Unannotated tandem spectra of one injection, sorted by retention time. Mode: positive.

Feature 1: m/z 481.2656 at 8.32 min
87.0439;0.07
137.1320;0.07
172.0986;0.08
177.9911;0.08
193.0388;0.07
256.9811;0.07
297.8316;0.08
320.7431;0.08
329.3152;0.07
343.2039;0.08
353.1761;0.07
478.2917;0.07
479.3016;0.09
481.2665;1.00

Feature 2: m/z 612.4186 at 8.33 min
117.0954;0.04
162.9063;0.05
175.1327;0.03
191.1351;0.03
287.1976;0.05
319.2674;0.03
332.1566;0.03
340.2259;0.04
389.2585;0.04
447.2956;0.06
505.3333;0.03
523.3080;0.03
606.5031;0.04
612.4207;1.00

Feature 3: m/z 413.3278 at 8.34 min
83.0474;0.11
105.0318;0.09
109.1166;0.10
130.0674;0.09
142.0899;0.10
161.1377;0.10
184.8851;0.10
219.8345;0.10
226.0822;0.13
240.1017;0.11
369.1700;0.10
410.4750;0.13
411.4796;0.23
413.3260;1.00

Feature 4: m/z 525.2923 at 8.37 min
158.0875;0.07
172.0951;0.07
184.0729;0.08
184.8898;0.20
188.1514;0.07
235.1013;0.07
271.1181;0.06
296.8994;0.07
318.6605;0.08
326.2743;0.06
523.3287;0.08
523.3721;0.06
523.6023;0.07
525.2931;1.00

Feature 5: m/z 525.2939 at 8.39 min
146.9167;0.07
153.0561;0.07
158.0990;0.08
172.0989;0.07
184.8902;0.07
199.0113;0.06
202.0727;0.07
252.8753;0.11
266.0265;0.08
297.2147;0.07
323.1651;0.08
407.1071;0.07
427.3380;0.06
525.2936;1.00

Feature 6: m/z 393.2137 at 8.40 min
136.0726;0.10
149.0245;0.20
155.0828;0.10
158.0815;0.13
159.0026;0.11
172.1032;0.21
184.8932;0.12
211.9953;0.16
264.8315;0.11
306.1950;0.11
354.0659;0.10
391.2102;0.11
391.2816;0.11
393.2124;1.00

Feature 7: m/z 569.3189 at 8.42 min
102.0926;0.12
121.1005;0.12
152.0666;0.13
169.0679;0.13
172.0961;0.12
213.0095;0.12
270.1208;0.11
280.1585;0.12
284.1505;0.12
326.2312;0.12
333.2336;0.11
346.7920;0.12
491.1020;0.12
569.3171;1.00

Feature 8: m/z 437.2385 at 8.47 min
109.1062;0.09
132.1020;0.10
156.0748;0.14
158.0813;0.11
161.0972;0.09
176.0656;0.09
184.8943;0.09
212.2295;0.09
213.0876;0.09
229.1561;0.09
263.1872;0.08
263.9552;0.08
291.1389;0.09
437.2401;1.00

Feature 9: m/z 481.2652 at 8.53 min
95.0849;0.09
163.1109;0.07
163.1260;0.11
172.0975;0.07
207.1063;0.07
225.1417;0.08
226.1061;0.09
236.1290;0.09
320.8605;0.07
343.2096;0.07
461.4334;0.08
479.2232;0.07
479.2542;0.10
481.2646;1.00

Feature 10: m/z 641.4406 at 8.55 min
101.0628;0.04
114.8760;0.04
158.0815;0.05
187.1276;0.04
291.2057;0.05
315.1854;0.05
332.2292;0.04
371.2358;0.05
429.2920;0.04
447.3061;0.05
447.7271;0.04
505.3254;0.07
548.8640;0.04
641.4395;1.00

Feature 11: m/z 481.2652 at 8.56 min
99.0823;0.11
133.1070;0.08
145.1015;0.08
181.1303;0.08
182.8989;0.07
208.1377;0.07
236.1376;0.11
251.2962;0.06
317.0090;0.07
382.2390;0.07
420.3604;0.06
461.2621;0.06
463.3265;0.07
481.2674;1.00

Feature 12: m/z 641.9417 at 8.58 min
107.9736;0.04
185.8897;0.04
243.7815;0.04
244.1820;0.04
244.8534;0.04
266.1728;0.04
289.0844;0.04
289.2196;0.04
334.1673;0.04
447.2915;0.04
448.3065;0.04
505.3301;0.05
640.3489;0.04
641.9413;1.00

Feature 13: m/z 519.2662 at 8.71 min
177.1092;0.12
185.1046;0.08
228.9277;0.09
241.1409;0.09
251.0459;0.09
307.1125;0.31
317.1684;0.08
363.1754;0.30
364.1683;0.08
404.2044;0.09
419.2376;0.11
474.3579;0.08
517.2265;0.10
519.2668;1.00

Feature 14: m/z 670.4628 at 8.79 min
81.0730;0.05
115.0834;0.05
117.0937;0.07
190.9036;0.04
203.0624;0.04
233.1377;0.04
254.1082;0.05
331.2137;0.04
505.3285;0.05
519.2831;0.04
563.3820;0.04
564.3793;0.05
621.4312;0.05
670.4670;1.00

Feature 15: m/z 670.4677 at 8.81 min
90.9771;0.03
157.1019;0.03
172.1092;0.03
221.0904;0.03
284.8208;0.04
344.8860;0.03
388.2774;0.04
495.3212;0.03
607.0069;0.03
663.1336;0.03
667.4193;0.04
668.4241;0.03
668.4782;0.03
670.4659;1.00

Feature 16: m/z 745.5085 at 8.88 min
95.0872;0.06
99.1222;0.05
171.1763;0.04
172.1060;0.05
184.8970;0.06
195.0053;1.00
196.0076;0.08
197.0091;0.05
268.1194;0.05
371.1180;0.05
447.7314;0.05
551.5082;0.17
743.4970;0.06
745.5104;0.17

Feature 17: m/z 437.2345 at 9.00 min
105.0705;0.07
147.1153;0.12
158.0800;0.07
158.9860;0.07
171.0857;0.06
184.8911;0.11
185.8883;0.10
196.1231;0.06
212.1003;0.07
249.1180;0.06
268.3112;0.07
270.1116;0.06
331.1074;0.07
437.2354;1.00

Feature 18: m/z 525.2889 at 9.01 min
107.0923;0.06
109.1011;0.06
146.9153;0.06
148.0837;0.06
158.9684;0.06
184.8878;0.22
211.0825;0.06
261.1218;0.07
303.0660;0.06
338.9773;0.06
355.2341;0.06
381.3264;0.08
523.2656;0.09
525.2883;1.00

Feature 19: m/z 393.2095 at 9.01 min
119.0952;0.10
125.1377;0.15
126.9924;0.10
130.0662;0.11
136.0620;0.13
153.8179;0.10
167.0434;0.11
168.0082;0.09
184.8965;0.15
184.9757;0.09
246.1027;0.09
391.2457;0.14
391.2906;0.12
393.2105;1.00

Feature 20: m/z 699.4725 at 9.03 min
175.0446;0.07
191.9034;0.07
259.1210;0.07
295.1622;0.07
305.0657;0.08
311.1490;0.07
362.9935;0.07
389.2566;0.07
402.0089;0.07
433.2296;0.07
447.2894;0.18
505.3444;0.08
696.2188;0.06
699.4731;1.00

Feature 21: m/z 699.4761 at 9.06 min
117.1121;0.04
121.1059;0.04
172.0952;0.05
244.1669;0.05
318.1892;0.05
432.8331;0.04
505.3383;0.07
519.3638;0.04
563.3901;0.05
680.4698;0.09
682.9299;0.05
697.3898;0.05
697.9027;0.04
699.4734;1.00

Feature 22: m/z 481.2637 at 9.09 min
65.0082;0.10
137.0587;0.07
152.0727;0.08
177.1579;0.08
184.8942;0.08
225.1370;0.09
262.1479;0.08
286.8755;0.09
339.0436;0.08
343.2170;0.13
407.8339;0.08
437.2034;0.07
438.3347;0.07
481.2605;1.00

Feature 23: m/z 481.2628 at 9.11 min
105.0698;0.06
123.1161;0.07
141.0933;0.06
155.0807;0.06
158.0805;0.06
159.9680;0.06
162.0412;0.07
172.0965;0.06
188.9172;0.06
189.1003;0.06
226.0749;0.06
264.1638;0.06
479.2627;0.10
481.2619;1.00

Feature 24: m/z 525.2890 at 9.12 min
143.8384;0.06
172.0970;0.11
184.8917;0.08
185.8939;0.06
211.8897;0.05
227.0863;0.06
229.2150;0.07
242.1312;0.06
284.0816;0.06
317.2194;0.06
522.5966;0.08
522.9367;0.05
523.3105;0.13
525.2872;1.00

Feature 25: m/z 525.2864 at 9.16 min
87.0413;0.08
95.0880;0.08
162.9049;0.15
163.0039;0.09
182.9000;0.08
184.8901;0.27
190.9010;0.12
191.1170;0.08
215.0432;0.09
252.8784;0.09
344.9102;0.08
522.5981;0.11
523.5871;0.10
525.2876;1.00

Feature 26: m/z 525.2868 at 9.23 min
124.1214;0.06
149.0966;0.07
184.0658;0.07
184.8887;0.15
213.1119;0.07
256.0799;0.08
283.1468;0.07
318.8881;0.06
381.3291;0.10
477.1629;0.07
522.5911;0.07
523.2702;0.08
523.6044;0.09
525.2867;1.00

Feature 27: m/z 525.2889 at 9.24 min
111.1181;0.06
160.9142;0.06
172.0959;0.06
184.8926;0.13
190.9054;0.06
219.0638;0.08
286.2188;0.06
287.1242;0.06
365.2849;0.06
410.7931;0.06
422.1065;0.06
523.2717;0.08
523.6038;0.06
525.2867;1.00

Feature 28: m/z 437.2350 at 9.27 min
84.0482;0.08
90.9774;0.08
101.0558;0.08
107.0881;0.08
108.0468;0.09
183.1526;0.08
184.8907;0.14
216.9126;0.08
307.9440;0.08
326.2710;0.09
363.7782;0.10
377.2074;0.08
435.2122;0.08
437.2355;1.00

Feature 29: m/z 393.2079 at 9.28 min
95.0840;0.17
158.0838;0.15
158.9559;0.16
169.1205;0.16
172.1012;0.15
184.8945;0.22
209.0858;0.15
213.0885;0.17
236.0173;0.15
303.2252;0.16
312.3654;0.15
327.1656;0.15
391.2680;0.28
393.2078;1.00

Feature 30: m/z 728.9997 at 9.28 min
90.9774;0.07
186.1183;0.11
195.0047;0.20
225.2619;0.08
260.1654;0.15
269.2432;0.07
306.1719;0.07
353.8080;0.07
371.2338;0.09
537.4922;0.14
547.6484;0.07
547.8298;0.07
679.4678;0.09
728.9928;1.00

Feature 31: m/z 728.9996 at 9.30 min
99.0834;0.09
157.1244;0.09
184.8882;0.09
195.0030;0.11
219.1013;0.08
306.1706;0.11
505.3419;0.13
563.3766;0.12
569.3087;0.10
620.3483;0.10
621.4057;0.09
621.4331;0.09
727.4561;0.13
728.9995;1.00

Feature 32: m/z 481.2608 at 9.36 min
112.0778;0.06
151.1473;0.05
169.1258;0.05
172.0973;0.06
211.1403;0.05
248.7198;0.05
399.3675;0.05
415.4032;0.06
426.2744;0.05
428.4030;0.06
450.1025;0.05
479.2385;0.07
479.2919;0.05
481.2598;1.00

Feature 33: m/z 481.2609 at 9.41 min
97.0990;0.06
110.1064;0.05
117.0692;0.07
155.0744;0.09
162.1245;0.05
165.0202;0.06
172.0982;0.17
225.0922;0.05
236.1352;0.06
367.1989;0.07
479.1716;0.07
479.2538;0.06
479.4850;0.06
481.2615;1.00

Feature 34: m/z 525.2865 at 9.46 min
85.0995;0.05
111.1224;0.06
134.0984;0.06
191.9010;0.06
229.2024;0.06
252.8700;0.07
288.9429;0.06
401.1891;0.05
435.3680;0.06
460.8142;0.06
481.2667;0.06
522.6008;0.07
523.2759;0.07
525.2905;1.00

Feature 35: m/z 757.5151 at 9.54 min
107.9704;0.09
117.0906;0.09
190.9014;0.08
235.0106;0.08
254.1005;0.13
371.2357;0.13
389.2465;0.15
417.3296;0.08
563.3712;0.12
619.4257;0.09
656.4543;0.09
749.9512;0.09
755.4538;0.13
757.5120;1.00

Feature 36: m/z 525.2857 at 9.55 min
130.0889;0.08
169.1257;0.08
197.1210;0.08
213.1104;0.08
237.1945;0.09
246.9422;0.08
254.0981;0.14
298.1171;0.08
370.0914;0.10
483.2742;0.08
494.5126;0.10
495.8484;0.08
522.5830;0.10
525.2868;1.00

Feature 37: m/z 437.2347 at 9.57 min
141.0502;0.07
149.0262;0.07
170.1975;0.05
172.0963;0.10
175.1393;0.06
202.1078;0.05
227.2082;0.06
271.2953;0.06
302.2946;0.05
312.9241;0.05
329.1929;0.05
341.3270;0.05
358.2261;0.05
437.2355;1.00

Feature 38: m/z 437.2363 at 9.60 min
79.0601;0.09
101.0598;0.07
135.1142;0.10
149.0255;0.09
155.1495;0.06
157.1864;0.06
172.0938;0.12
186.1074;0.05
252.1515;0.05
333.2317;0.05
345.2346;0.05
363.3725;0.05
379.2523;0.06
437.2358;1.00

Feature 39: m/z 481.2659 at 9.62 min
121.1038;0.05
163.1131;0.05
167.0462;0.06
172.0933;0.09
182.9242;0.06
197.1324;0.06
217.1003;0.05
240.0885;0.07
261.1253;0.05
268.1097;0.05
460.2385;0.05
465.3315;0.05
478.3669;0.05
481.2627;1.00

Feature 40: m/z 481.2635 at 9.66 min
97.0658;0.07
97.1010;0.07
142.1198;0.06
145.1068;0.08
177.1619;0.06
189.0864;0.06
195.1422;0.06
226.0777;0.06
377.3745;0.06
435.8500;0.06
437.3311;0.06
463.4192;0.07
479.2526;0.09
481.2632;1.00

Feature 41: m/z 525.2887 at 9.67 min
109.0701;0.15
141.9585;0.07
161.1263;0.08
172.1028;0.12
173.1016;0.11
190.9022;0.14
240.0936;0.07
255.9317;0.08
273.1718;0.07
356.3031;0.08
438.1682;0.08
495.9553;0.07
522.5900;0.07
525.2864;1.00

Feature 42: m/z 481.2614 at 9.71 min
87.0488;0.08
105.0716;0.05
111.1140;0.07
123.1181;0.06
125.0645;0.05
137.1006;0.05
172.0934;0.08
225.1488;0.05
315.1920;0.10
338.2424;0.05
424.3439;0.06
478.3530;0.06
479.2462;0.07
481.2625;1.00

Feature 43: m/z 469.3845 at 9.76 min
109.0679;0.08
179.1902;0.09
221.0986;0.08
230.1120;0.08
254.1013;0.12
272.0655;0.08
301.0554;0.09
305.2015;0.08
396.7024;0.10
397.9307;0.08
421.2535;0.08
449.4110;0.09
467.5350;0.12
469.3860;1.00

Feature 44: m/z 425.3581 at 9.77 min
95.0899;0.11
121.1016;0.10
135.1131;0.10
154.0942;0.11
161.0025;0.09
163.0241;0.09
165.9867;0.10
180.0641;0.10
183.1312;0.11
267.1957;0.09
305.2086;0.11
378.3745;0.10
380.2095;0.10
425.3607;1.00

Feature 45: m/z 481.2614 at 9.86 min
81.8775;0.08
169.1826;0.08
172.0974;0.10
203.1841;0.08
225.1875;0.08
254.1031;0.08
265.7971;0.08
325.2379;0.08
333.9784;0.09
421.2373;0.08
441.2774;0.12
479.2459;0.18
479.3714;0.10
481.2599;1.00

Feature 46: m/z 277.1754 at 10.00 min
65.0288;0.10
87.0440;0.11
110.0539;0.10
130.0858;0.12
139.0857;0.10
149.0230;1.00
150.0284;0.10
158.0772;0.15
158.0977;0.10
172.0941;0.19
173.0567;0.10
186.1099;0.10
254.0614;0.15
260.1042;0.10

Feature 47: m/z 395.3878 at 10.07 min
129.0931;0.13
133.1033;0.14
134.0922;0.14
143.1401;0.13
158.0838;0.17
185.1162;0.13
226.1092;0.13
233.2342;0.13
246.0339;0.14
285.2141;0.16
303.2008;0.14
347.3037;0.18
393.2109;1.00
395.3839;0.22

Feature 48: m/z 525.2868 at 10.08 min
87.0431;0.22
89.0538;0.08
139.9452;0.09
147.1176;0.09
190.1111;0.09
190.8365;0.12
190.9013;0.12
231.1352;0.10
251.1204;0.08
259.1691;0.08
269.2007;0.08
482.4091;0.09
523.2572;0.16
525.2887;1.00

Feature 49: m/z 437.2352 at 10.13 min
98.9845;0.09
109.1033;0.15
153.0872;0.09
163.1511;0.09
169.0509;0.10
186.1130;0.15
190.9000;0.10
238.0650;0.09
272.1383;0.09
347.2085;0.09
347.3622;0.10
389.3629;0.10
396.2119;0.09
437.2359;1.00

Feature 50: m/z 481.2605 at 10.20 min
98.9844;0.07
109.1031;0.07
157.1042;0.06
172.0957;0.06
184.1035;0.07
225.1575;0.07
243.1305;0.06
254.1568;0.08
299.1133;0.07
383.3147;0.07
389.2587;0.07
465.2494;0.06
479.2516;0.10
481.2617;1.00

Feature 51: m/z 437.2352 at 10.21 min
95.0853;0.11
98.9943;0.10
137.0934;0.10
147.0840;0.11
153.1283;0.13
167.1427;0.10
171.0909;0.10
186.1113;0.13
213.1176;0.09
268.1199;0.29
325.3202;0.10
345.2201;0.09
395.3810;0.09
437.2328;1.00

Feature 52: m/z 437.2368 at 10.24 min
97.1009;0.11
106.0683;0.09
109.0991;0.08
139.1189;0.09
147.1203;0.08
160.9959;0.08
172.0992;0.09
172.1274;0.10
179.1818;0.10
186.1102;0.13
310.3209;0.09
435.2231;0.09
435.2705;0.15
437.2359;1.00

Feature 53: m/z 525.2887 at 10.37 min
98.1082;0.09
123.1157;0.12
153.0275;0.09
168.1450;0.09
187.1121;0.09
190.9085;0.10
242.8919;0.12
287.1242;0.12
315.2493;0.12
323.1689;0.11
419.3828;0.09
439.8251;0.09
523.2764;0.16
525.2872;1.00

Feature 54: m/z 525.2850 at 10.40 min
107.0510;0.10
125.0954;0.09
133.1148;0.13
171.0284;0.10
172.0965;0.18
190.1177;0.09
203.9356;0.09
205.0468;0.09
271.1676;0.09
281.9771;0.11
409.3438;0.09
448.4209;0.10
523.2802;0.11
525.2901;1.00

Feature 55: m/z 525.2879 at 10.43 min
97.0694;0.11
113.0668;0.14
123.1174;0.13
147.1152;0.11
166.1735;0.12
184.9864;0.11
188.9038;0.11
254.1174;0.11
259.0987;0.13
299.1337;0.11
357.2503;0.12
481.3139;0.11
523.2750;0.17
525.2896;1.00

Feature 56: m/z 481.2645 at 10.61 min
87.0414;0.12
99.0439;0.13
107.0801;0.14
137.1353;0.12
149.1307;0.10
186.1105;0.16
216.9627;0.11
266.1085;0.10
313.1617;0.11
335.8886;0.10
453.3688;0.11
473.8734;0.11
479.3116;0.14
481.2605;1.00

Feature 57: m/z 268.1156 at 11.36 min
87.0464;0.40
92.9927;0.11
101.0615;1.00
102.0617;0.18
112.0758;0.14
119.9581;0.10
128.9647;0.13
129.9825;0.14
170.9845;0.11
172.0950;0.20
186.1137;0.57
210.1884;0.10
213.0250;0.12
251.1208;0.11

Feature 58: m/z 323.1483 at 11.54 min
115.9670;0.21
155.9958;0.12
172.0993;0.26
179.1805;0.12
185.0172;0.19
186.1166;0.17
210.8844;0.24
215.8887;0.43
229.1463;0.12
233.9019;0.17
238.8765;0.17
248.0600;0.12
251.1246;0.14
323.1473;1.00

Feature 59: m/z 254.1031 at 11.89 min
87.0464;1.00
88.0495;0.12
98.9657;0.10
112.0780;0.15
116.9757;0.17
128.0510;0.11
130.0925;0.10
151.1244;0.11
155.0794;0.11
161.9742;0.12
166.9963;0.10
172.0986;0.58
173.1020;0.24
186.1129;0.22

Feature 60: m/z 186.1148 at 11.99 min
84.9478;0.13
87.0502;0.12
88.0521;0.09
98.9613;0.35
99.9679;0.14
100.0781;0.10
100.9576;0.14
101.0607;0.27
116.9739;1.00
118.9689;0.58
119.9753;0.19
126.9689;0.33
126.9982;0.08
128.9633;0.26

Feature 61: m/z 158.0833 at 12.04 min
90.9879;0.09
104.0493;0.15
112.0747;0.10
117.0595;0.11
126.0512;0.09
128.0613;0.17
128.0802;0.09
130.0947;0.10
147.0662;0.09
154.0661;0.16
155.0694;0.09
155.9469;0.10
156.0821;1.00
156.1133;0.11

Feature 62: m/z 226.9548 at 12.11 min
96.0761;0.16
98.9623;0.46
101.9722;0.16
102.9561;0.19
114.9592;0.33
116.9744;1.00
117.9807;0.30
118.9681;0.27
126.9685;0.14
127.9812;0.17
139.9937;0.14
154.9877;0.15
185.1208;0.15
207.1882;0.15

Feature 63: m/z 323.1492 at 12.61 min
77.0413;0.11
147.0299;0.11
172.0987;1.00
186.1185;0.28
215.8905;0.38
220.8692;0.17
233.9007;0.24
238.8786;0.15
251.1250;0.22
254.0981;0.24
278.0217;0.12
290.0278;0.14
308.0310;0.20
323.1499;0.62

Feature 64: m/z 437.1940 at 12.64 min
87.0476;0.21
90.9792;0.16
148.9766;0.25
162.9994;0.27
167.0115;0.18
171.1678;0.16
172.1003;0.17
301.1443;0.22
301.1877;0.32
315.1958;0.18
369.2072;0.20
390.2551;0.18
435.3718;0.21
437.1964;1.00

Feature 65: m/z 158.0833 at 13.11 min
74.0147;0.10
86.0600;0.08
88.0724;0.07
112.0755;0.06
125.9405;0.10
127.0522;0.06
128.0634;0.14
129.0988;0.08
130.1149;0.10
133.8991;0.07
142.0708;0.08
144.0728;0.08
155.0623;0.07
156.0813;1.00

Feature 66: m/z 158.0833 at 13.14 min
78.0319;0.07
80.0483;0.07
99.0188;0.07
104.0528;0.07
105.0663;0.08
107.0767;0.07
128.0661;0.22
128.9655;0.07
129.0678;0.08
129.0988;0.07
152.0516;0.08
155.0646;0.10
156.0409;0.08
156.0833;1.00

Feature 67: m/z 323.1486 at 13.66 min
87.0457;0.21
116.9716;0.12
172.0711;0.12
172.0975;0.74
184.9801;0.18
186.1131;0.16
192.8746;0.14
215.8896;0.20
233.9066;0.15
238.8725;0.19
251.1287;0.18
254.1049;0.18
308.0355;0.17
323.1486;1.00

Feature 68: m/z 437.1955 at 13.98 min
100.0479;0.31
107.9711;0.30
148.9865;0.31
162.9994;0.58
172.0995;0.32
175.0906;0.35
184.8897;0.49
202.9983;0.33
207.0228;0.30
249.0631;0.29
272.1471;0.34
301.2036;0.41
326.2085;0.29
435.2402;1.00

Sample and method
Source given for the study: environmental samples
Mass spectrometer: maXis
Study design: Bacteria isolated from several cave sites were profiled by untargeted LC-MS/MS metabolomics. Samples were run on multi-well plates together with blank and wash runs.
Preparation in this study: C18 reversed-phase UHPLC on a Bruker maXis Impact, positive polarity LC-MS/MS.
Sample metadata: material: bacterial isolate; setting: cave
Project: Cave Bacteria Metabolic Profiling
Tags: Cave Bacteria
Repository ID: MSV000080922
